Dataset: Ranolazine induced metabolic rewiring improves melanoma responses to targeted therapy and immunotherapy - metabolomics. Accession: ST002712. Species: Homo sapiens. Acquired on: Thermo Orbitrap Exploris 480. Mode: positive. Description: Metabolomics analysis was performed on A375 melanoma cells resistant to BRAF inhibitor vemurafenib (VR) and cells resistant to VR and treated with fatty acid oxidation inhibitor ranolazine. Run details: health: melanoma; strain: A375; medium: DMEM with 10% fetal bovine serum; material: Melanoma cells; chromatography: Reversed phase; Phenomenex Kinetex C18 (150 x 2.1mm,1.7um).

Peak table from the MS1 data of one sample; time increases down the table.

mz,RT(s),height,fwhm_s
119.515,230,2.2e5,5
100.932,230,2.2e5,2
211.011,230,2.1e5,2
702.563,230,1.6e5,3
106.520,230,1.6e5,3
196.017,230,8.3e5,3
188.000,230,8.3e5,3
131.035,230,8.2e5,2
89.011,230,7.1e5,2
114.964,230,6.4e5,4
172.006,230,6.3e5,4
169.977,230,5.7e5,2
113.528,230,5.2e5,4
157.989,230,5.0e5,5
431.250,230,4.1e5,2
145.954,230,4.0e5,2
96.553,230,3.9e5,2
187.984,230,2.5e5,3
201.991,230,2.4e5,3
157.974,230,2.4e5,3
241.705,230,2.3e5,3
385.748,230,2.2e5,2
161.970,230,1.9e5,4
129.979,230,1.8e5,4
131.032,230,1.6e5,2
169.046,230,1.6e5,4
282.910,230,1.5e5,6
158.986,230,9.1e5,4
117.960,230,7.2e5,4
142.959,230,6.0e5,3
99.011,230,5.6e5,2
92.504,230,5.6e5,3
234.957,230,3.6e5,4
270.106,230,3.2e5,2
296.966,230,3.1e5,3
150.996,230,2.9e5,3
255.939,230,2.8e5,4
144.957,230,2.4e5,3
193.930,230,2.3e5,5
420.283,230,1.9e5,2
185.983,230,8.6e5,4
248.148,230,6.0e5,5
114.558,230,5.7e5,4
312.943,230,5.0e5,3
74.032,230,3.8e5,5
83.536,230,3.7e5,4
120.526,230,2.9e5,3
413.279,230,2.5e5,4
116.962,230,2.3e5,4
125.055,230,1.9e5,5
94.547,231,8.5e5,2
318.887,231,5.7e5,5
98.016,231,2.3e5,2
74.531,231,4.8e5,2
97.534,231,1.6e5,2
123.040,231,8.6e5,6
131.055,231,2.9e5,3
163.491,231,2.6e5,2
90.028,231,2.6e5,3
93.504,231,2.3e5,5
417.847,231,1.9e5,4
104.030,231,7.6e5,4
70.013,231,7.6e5,5
123.049,231,5.3e5,3
399.770,231,5.1e5,4
102.533,231,4.3e5,4
173.030,231,3.9e5,15
102.553,231,3.4e5,4
84.960,231,2.9e5,3
83.517,231,2.8e5,5
230.890,231,2.8e5,3
320.884,231,1.7e5,4
103.032,231,1.6e5,5
277.860,231,1.5e5,4
164.067,231,1.4e5,2
208.039,231,1.2e5,3
104.542,232,6.5e5,5
154.486,232,4.8e5,4
91.028,232,4.3e5,5
143.997,232,4.3e5,5
111.541,232,1.9e5,2
190.979,232,1.4e5,6
203.086,232,1.4e5,3
133.033,232,1.4e5,4
152.036,232,1.3e5,2
171.985,232,1.0e5,5
82.022,232,8.1e5,4
139.018,232,5.5e5,5
79.018,232,3.6e5,2
226.146,232,1.7e5,3
403.754,232,1.1e5,2
184.028,232,8.4e4,5
97.991,232,3.7e5,4
262.120,232,1.9e5,2
302.914,232,1.7e5,4
392.288,232,1.2e5,3
348.070,232,1.2e5,2
236.957,232,9.3e4,3
115.016,233,2.3e5,2
92.522,233,2.1e5,6
